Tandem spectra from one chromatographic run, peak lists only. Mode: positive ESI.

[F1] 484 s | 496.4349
85.0920:1099
89.0618:1660
133.0892:2124
283.1790:1294
365.1997:4724
366.2032:1782
385.1588:2844
393.1991:1074
439.2034:2637
441.2219:6373
442.2203:2649
493.3411:10000
494.3453:4968
494.5784:3808

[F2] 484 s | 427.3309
111.1172:3582
149.1335:3898
187.1147:3307
225.1653:3543
243.1783:3621
339.2726:4762
340.2822:6221
341.2860:4053
381.3273:10000
382.3305:4213
409.3254:4053
425.3294:5275

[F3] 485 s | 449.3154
89.0616:467
133.0882:301
195.1277:327
362.2654:372
393.3663:293
447.3134:504
449.3133:10000

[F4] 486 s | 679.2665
337.1131:4387
338.1156:787
365.1446:10000
366.1471:2456
677.4955:5200

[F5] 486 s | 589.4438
411.3728:6587
412.3747:1725
587.4061:396
589.4427:10000

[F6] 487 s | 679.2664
337.1132:4866
338.1176:949
365.1454:10000
366.1492:2118
677.4987:3828

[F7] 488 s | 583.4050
89.0617:158
125.1003:187
133.0859:162
483.3803:266
521.2899:174
580.3739:296
580.8984:185
581.4142:151
583.4066:10000

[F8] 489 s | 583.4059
133.0882:326
159.1198:256
180.9940:285
235.0111:271
245.9941:230
262.9997:1256
264.0002:282
267.1563:329
277.0808:236
320.0612:273
483.3828:250
580.3788:529
580.8882:422
581.4180:416
583.4086:10000

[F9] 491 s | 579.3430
152.9983:672
162.9828:794
180.9928:4688
199.0039:934
216.9949:804
219.0083:710
235.0056:3718
237.0567:1090
244.9896:2040
263.0006:10000
264.0041:878
319.0648:1671
375.1283:493
393.1393:693
449.2030:817

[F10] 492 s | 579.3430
152.9985:531
162.9819:723
180.9935:4548
199.0036:960
216.9945:750
219.0096:828
235.0052:3467
237.0572:740
244.9897:1970
263.0007:10000
264.0049:1027
281.0121:427
293.1207:419
319.0647:1592
393.1389:606
449.2038:647

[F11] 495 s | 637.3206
147.1197:740
325.2068:787
337.0318:2479
337.1110:578
393.0953:4167
394.1015:730
469.1303:548
525.1934:3218
526.1938:822
581.2566:10000
582.2612:3262
583.2667:743
637.3203:4231

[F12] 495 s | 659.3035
133.0891:295
601.3204:347
656.4312:306
657.4708:3496
659.3039:10000

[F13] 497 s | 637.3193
147.1190:660
239.0540:622
325.2045:1429
337.0320:2688
337.1106:1201
393.0941:3669
394.1001:867
469.1227:459
525.1913:3577
526.1988:799
581.2569:10000
582.2596:2546
583.2695:480
635.4279:426
637.3211:3647

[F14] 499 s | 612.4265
269.1392:313
283.2677:633
315.1042:412
337.1076:197
411.3718:268
412.3772:166
417.2486:184
561.2713:199
609.3548:363
609.4172:528
609.9244:485
610.3665:154
610.4362:248
612.4274:10000

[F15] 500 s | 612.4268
117.0950:155
118.0971:141
179.0735:172
180.9944:251
269.1433:247
283.2637:251
315.1057:381
317.1793:147
331.0975:144
337.1105:116
389.1767:217
417.2437:147
447.2985:165
487.1945:136
543.2484:149
561.2624:213
609.3519:205
609.4281:502
609.9230:172
610.3437:187
610.4218:302
612.4272:10000

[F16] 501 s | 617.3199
179.0706:734
259.0403:1157
269.1416:1744
275.0355:820
315.1046:2408
331.0986:529
351.9653:469
389.1815:1185
393.9751:831
415.9810:898
455.9959:851
476.0048:751
477.9994:2048
540.0164:5122
543.2474:566
558.0297:1816
561.2571:1599
562.2687:453
613.9329:1126
614.4332:890
615.4358:731
617.3199:10000

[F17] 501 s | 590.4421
108.0888:437
117.0937:758
143.0346:477
175.1348:404
587.4262:10000
588.4294:4204

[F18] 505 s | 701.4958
309.2830:98
310.2890:150
337.1173:86
365.1461:150
698.4803:84
699.3876:85
699.4604:214
701.4957:10000

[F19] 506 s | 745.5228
309.2858:203
337.1106:181
365.1424:267
743.4164:211
743.5179:504
745.5239:10000

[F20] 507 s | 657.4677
309.2823:72
310.2842:62
311.2885:91
337.1094:85
654.4216:66
654.4587:88
655.4603:122
657.4683:10000

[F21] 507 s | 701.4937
365.1393:572
698.4717:189
699.5075:345
701.4948:10000

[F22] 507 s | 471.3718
149.1367:523
251.0538:589
307.1150:649
469.3658:1078
471.3764:10000

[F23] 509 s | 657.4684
261.1122:209
337.1146:252
338.1162:190
345.1944:202
654.4254:181
655.4479:467
657.4672:10000

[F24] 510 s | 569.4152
311.2904:126
567.3738:285
569.4139:10000

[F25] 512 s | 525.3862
337.1100:434
522.6074:1311
523.3669:1495
523.6145:418
525.3879:10000

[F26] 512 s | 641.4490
117.0916:209
175.1349:191
297.2903:134
305.1659:111
325.2036:1235
326.2056:173
331.2182:122
337.1106:699
338.1146:153
389.2544:134
447.3037:161
638.4214:351
639.4064:187
639.8871:122
641.4458:10000

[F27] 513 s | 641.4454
117.0929:142
175.1362:101
305.1603:141
325.2054:1206
326.2080:212
337.1114:933
338.1148:112
447.3048:87
563.3876:113
621.4311:133
638.4178:163
639.4182:168
639.4585:140
639.8924:112
641.4481:10000

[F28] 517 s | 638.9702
117.0905:760
305.1664:1213
325.2031:10000
337.1096:4524
621.4169:941
635.4461:1276
636.4342:1014
637.3807:842
637.4380:1086

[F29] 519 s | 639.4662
89.0623:980
305.1628:1613
325.2033:10000
326.2110:1315
337.1113:7441
338.1092:1697
637.3648:1589
637.4798:1697

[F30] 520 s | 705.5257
117.0931:414
175.1343:498
337.1090:485
365.0823:485
365.1414:10000
366.1454:1803
542.4514:406
703.4982:1335
705.5227:6943

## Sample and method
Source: Homo sapiens
Instrument: maXis
Preparation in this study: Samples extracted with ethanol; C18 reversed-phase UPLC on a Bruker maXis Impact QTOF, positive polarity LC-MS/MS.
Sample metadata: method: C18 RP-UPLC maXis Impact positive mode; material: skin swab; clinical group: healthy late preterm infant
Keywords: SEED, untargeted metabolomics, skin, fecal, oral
